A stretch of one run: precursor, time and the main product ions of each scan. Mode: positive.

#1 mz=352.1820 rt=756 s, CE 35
(74.0970 100) (91.8621 9) (158.9369 3)
(195.8459 4) (219.0568 17) (247.7302 4)
(248.2829 4) (279.0929 90) (323.8351 5)
(329.9990 4)

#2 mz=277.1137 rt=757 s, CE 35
(69.0085 4) (80.9485 4) (81.0758 4)
(130.1070 4) (168.0586 4) (277.1137 100)

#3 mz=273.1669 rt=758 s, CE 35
(63.9641 4) (81.0521 4) (109.1491 4)
(153.9287 5) (185.9285 4) (195.9790 5)
(248.3050 5) (248.8520 5) (267.7617 5)
(273.1669 100)

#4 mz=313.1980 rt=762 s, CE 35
(67.0080 14) (80.9804 16) (91.8632 30)
(120.0354 19) (149.9686 18) (195.7941 17)
(196.0975 22) (196.1060 22) (313.1977 100)

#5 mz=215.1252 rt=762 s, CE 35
(62.0558 6) (88.0908 6) (91.8613 13)
(91.8640 14) (176.0624 7) (215.1251 100)

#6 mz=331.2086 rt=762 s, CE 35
(75.0372 6) (81.0507 6) (91.8626 22)
(160.1663 6) (247.9767 7) (248.2101 8)
(281.0238 6) (287.9926 6) (324.3763 8)
(331.2085 100)

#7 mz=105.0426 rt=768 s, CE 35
(53.0447 63) (54.0691 68) (70.0347 67)
(71.0423 76) (80.9926 100) (89.9183 75)

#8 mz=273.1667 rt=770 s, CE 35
(54.9609 8) (60.9962 8) (61.8901 7)
(62.8846 7) (74.0631 7) (79.9473 8)
(91.8648 7) (159.0730 9) (273.1667 100)

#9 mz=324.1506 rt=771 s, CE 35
(91.8631 29) (93.8838 18) (94.0042 17)
(130.9725 16) (190.8227 18) (219.0572 36)
(239.2172 20) (279.0934 100) (308.2059 21)
(308.2278 17)

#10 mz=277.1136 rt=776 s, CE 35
(91.8609 7) (91.8639 8) (93.9284 4)
(103.9002 3) (134.9622 3) (153.0233 3)
(174.9553 3) (195.7826 4) (225.1213 3)
(277.1136 100)

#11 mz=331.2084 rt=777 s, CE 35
(61.9196 1) (74.0268 1) (78.0526 1)
(91.8626 4) (107.9301 1) (172.8881 1)
(181.1749 1) (186.9121 1) (276.2059 1)
(331.2083 100)

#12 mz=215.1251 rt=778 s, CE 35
(50.9279 11) (51.9370 11) (55.0230 14)
(81.0546 15) (124.0876 13) (159.0760 16)
(175.9472 16) (215.1252 100)

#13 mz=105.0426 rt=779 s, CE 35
(60.0815 43) (61.0848 72) (64.0164 100)
(78.9777 23) (81.9580 30)

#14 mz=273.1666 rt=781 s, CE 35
(70.8900 1) (91.8622 1) (112.0185 1)
(157.1050 1) (165.0592 1) (172.1845 1)
(229.8959 1) (248.2650 1) (273.1667 100)

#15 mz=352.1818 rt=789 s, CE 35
(74.0970 100) (91.8632 3) (201.0461 5)
(219.0566 20) (279.0929 61)

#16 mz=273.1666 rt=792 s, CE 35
(91.8614 2) (91.8641 2) (95.9144 1)
(215.7877 1) (239.2046 1) (273.1666 100)

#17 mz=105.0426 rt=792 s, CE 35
(54.9598 16) (60.0815 40) (61.0848 34)
(62.0323 17) (64.0164 100) (78.9669 15)
(88.0547 16) (91.1018 17)

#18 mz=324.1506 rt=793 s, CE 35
(91.8631 13) (158.8678 6) (201.0460 5)
(219.0565 18) (247.8725 4) (251.8755 5)
(279.0927 100)

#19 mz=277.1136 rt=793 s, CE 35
(67.8965 4) (83.0315 5) (158.8092 5)
(196.0963 6) (277.1137 100)

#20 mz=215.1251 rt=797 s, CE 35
(55.0386 7) (61.8866 6) (62.0251 7)
(62.9137 8) (70.9579 6) (94.0947 7)
(94.1065 8) (169.1636 8) (189.0062 8)
(215.1251 100)

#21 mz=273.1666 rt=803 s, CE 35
(54.9291 2) (65.9767 2) (75.9043 2)
(81.1023 2) (91.8628 3) (94.0412 3)
(273.1667 100)

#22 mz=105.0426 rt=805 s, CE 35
(61.9981 29) (62.0014 37) (69.9632 36)
(91.8620 100) (102.8509 34)

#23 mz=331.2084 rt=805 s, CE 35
(61.8951 1) (67.9058 1) (80.9949 1)
(91.8614 2) (116.0599 1) (130.9988 1)
(153.8319 1) (173.2169 1) (326.6744 1)
(331.2084 100)

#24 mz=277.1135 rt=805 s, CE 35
(192.8921 3) (197.0816 3) (207.0990 3)
(264.9550 3) (277.1135 100)

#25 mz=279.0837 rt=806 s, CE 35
(67.9236 14) (131.1329 19) (158.8139 17)
(163.8499 18) (177.1550 21) (185.0424 25)
(196.1046 17) (201.0465 21) (219.0567 100)
(253.2741 15)

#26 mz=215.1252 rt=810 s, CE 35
(54.0440 4) (62.0487 5) (63.9142 5)
(130.9192 6) (168.1818 5) (196.1091 6)
(215.1250 100)

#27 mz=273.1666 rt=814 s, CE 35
(54.9830 1) (94.1038 1) (101.8908 2)
(102.0627 2) (131.0271 1) (133.8701 1)
(157.9436 1) (209.9001 1) (245.8257 1)
(273.1667 100)

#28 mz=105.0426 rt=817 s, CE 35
(64.9145 59) (91.8613 82) (91.8637 100)
(94.1171 54)

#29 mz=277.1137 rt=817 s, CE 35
(87.6893 1) (91.8637 1) (277.1137 100)

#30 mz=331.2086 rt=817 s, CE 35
(54.9676 10) (61.9115 9) (64.9069 11)
(81.0568 10) (91.8622 36) (186.9888 12)
(248.2181 13) (249.1304 11) (324.2219 14)
(331.2087 100)

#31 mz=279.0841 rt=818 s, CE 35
(78.0589 9) (81.0073 10) (91.8640 11)
(95.0299 11) (131.1332 10) (170.0997 9)
(185.0409 10) (186.0494 15) (201.0460 24)
(219.0567 100)

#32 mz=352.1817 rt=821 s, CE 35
(74.0970 100) (91.8632 3) (94.0590 2)
(116.0028 2) (134.1370 2) (183.0993 2)
(195.9909 3) (219.0565 6) (279.0928 78)
(323.3049 3)

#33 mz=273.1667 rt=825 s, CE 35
(61.8892 2) (77.9314 2) (91.8632 4)
(158.9106 3) (161.9490 2) (192.0078 2)
(196.1805 2) (273.1666 100)

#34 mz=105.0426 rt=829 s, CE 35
(60.0815 43) (61.0848 97) (64.0164 100)

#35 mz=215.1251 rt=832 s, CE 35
(73.0622 6) (78.0026 5) (91.8621 15)
(93.8721 6) (124.0183 6) (133.9567 5)
(140.9986 6) (158.8710 6) (159.9921 5)
(215.1251 100)

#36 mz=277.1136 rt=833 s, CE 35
(59.9398 1) (80.1147 1) (94.0251 1)
(130.9823 1) (158.9374 1) (159.0565 1)
(208.0425 1) (217.0411 3) (229.1735 1)
(277.1136 100)

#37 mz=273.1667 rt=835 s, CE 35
(91.8635 1) (97.0293 1) (110.1506 1)
(123.1083 1) (139.0296 1) (195.8550 1)
(195.9759 1) (216.0670 1) (247.9614 1)
(273.1667 100)

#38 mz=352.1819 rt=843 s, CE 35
(74.0970 100) (91.8632 2) (201.0466 3)
(219.0567 13) (279.0929 68)

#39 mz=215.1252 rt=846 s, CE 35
(62.0589 7) (80.8708 6) (81.0598 7)
(91.8628 7) (94.0151 7) (98.9443 6)
(158.7982 8) (195.8066 8) (196.0439 7)
(215.1251 100)

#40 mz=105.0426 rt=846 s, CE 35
(50.0092 27) (54.9365 26) (60.0815 62)
(61.0848 75) (62.0668 31) (62.9651 28)
(64.0164 100) (80.9795 36) (94.0300 39)

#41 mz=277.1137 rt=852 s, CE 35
(91.8611 3) (91.8634 7) (135.9741 3)
(158.8337 3) (159.1200 3) (177.0866 3)
(196.0867 3) (196.1697 3) (196.2513 4)
(277.1137 100)

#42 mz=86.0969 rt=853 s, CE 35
(62.0327 9) (64.9854 7) (71.0737 70)
(73.9246 10) (86.0969 100)

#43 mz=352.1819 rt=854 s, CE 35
(74.0970 100) (201.0460 5) (219.0566 19)
(279.0928 67)

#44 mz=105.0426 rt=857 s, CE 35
(54.9592 94) (61.0847 98) (61.9192 75)
(62.0198 67) (81.0455 100) (81.0530 76)
(91.8623 84) (96.0314 93) (98.9240 94)

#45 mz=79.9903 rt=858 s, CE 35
(51.6071 92) (53.6037 94) (59.1558 93)
(63.6805 91) (68.0586 90) (68.7819 100)
(70.7531 85) (72.6747 81) (76.9464 86)

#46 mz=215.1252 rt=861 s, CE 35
(76.0762 2) (90.9629 2) (91.8626 3)
(154.1708 2) (196.0463 2) (196.1863 2)
(215.1253 100)

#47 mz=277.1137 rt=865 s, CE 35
(94.1185 2) (100.0338 2) (103.0100 2)
(153.1042 2) (158.9615 2) (207.0329 2)
(217.0406 2) (263.2141 2) (264.2378 2)
(277.1138 100)

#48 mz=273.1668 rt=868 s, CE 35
(78.0404 1) (91.8624 4) (93.9286 1)
(111.0896 1) (116.9604 1) (151.0929 1)
(196.0658 2) (248.2859 1) (257.3136 2)
(273.1669 100)

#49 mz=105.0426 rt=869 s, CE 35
(52.4553 44) (62.2966 46) (63.8023 50)
(66.1664 63) (73.7474 52) (74.7468 51)
(87.6812 62) (87.6837 100) (91.8614 61)
(93.2826 64)

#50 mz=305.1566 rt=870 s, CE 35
(57.9357 9) (77.9464 8) (91.0547 24)
(94.0427 9) (123.9193 9) (153.8606 9)
(194.8518 9) (212.2372 12) (305.1563 100)

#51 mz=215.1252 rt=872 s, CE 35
(73.1024 10) (77.9355 10) (91.8610 21)
(91.8640 21) (115.9935 11) (147.1002 11)
(207.0094 11) (215.1251 100)

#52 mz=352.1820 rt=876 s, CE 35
(74.0971 100) (201.0460 2) (219.0567 11)
(279.0930 77)

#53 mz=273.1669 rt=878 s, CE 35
(273.1356 1) (273.1422 1) (273.1668 100)
(273.1976 1)

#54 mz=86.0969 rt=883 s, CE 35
(59.0604 11) (61.9995 11) (62.0400 10)
(71.0736 80) (86.0969 100)

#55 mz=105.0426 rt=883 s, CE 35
(54.9613 94) (54.9724 75) (89.9248 84)
(90.1055 100) (94.1314 90)

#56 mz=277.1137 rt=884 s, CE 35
(217.0411 1) (277.1137 100)

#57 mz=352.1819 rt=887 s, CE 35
(74.0971 100) (201.0461 2) (219.0567 11)
(279.0929 82)

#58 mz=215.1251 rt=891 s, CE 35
(54.9291 6) (62.0537 5) (91.8623 16)
(103.8927 5) (150.9194 8) (158.8016 6)
(158.8462 6) (158.9022 6) (196.1934 6)
(215.1253 100)

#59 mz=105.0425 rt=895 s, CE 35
(55.0241 50) (62.0805 43) (77.9543 59)
(91.8635 100) (94.0708 47)

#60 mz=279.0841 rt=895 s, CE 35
(186.0498 4) (201.0459 17) (219.0566 100)
(242.0728 4)

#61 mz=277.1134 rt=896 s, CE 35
(55.0632 1) (62.0366 2) (62.0502 1)
(91.8630 4) (93.9317 2) (131.0152 2)
(184.8525 1) (206.1586 1) (248.9421 2)
(277.1138 100)

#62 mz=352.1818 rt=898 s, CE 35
(74.0971 100) (219.0567 7) (279.0929 88)

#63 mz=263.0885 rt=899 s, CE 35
(91.8628 5) (93.9957 2) (94.0318 2)
(154.0774 14) (185.0416 4) (186.0497 17)
(239.8952 2) (247.2907 2) (248.3067 3)
(263.0886 100)

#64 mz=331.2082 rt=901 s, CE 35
(91.8618 5) (91.8642 3) (94.0057 3)
(94.0477 2) (94.1099 2) (120.0546 2)
(195.8316 2) (250.9976 2) (257.8777 2)
(331.2085 100)

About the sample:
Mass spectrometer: Thermo Q Exactive Orbitrap
Sample: run type: blank
Data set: Metabolomic analysis of Axon Regeneration in Xenopus laevis Retina
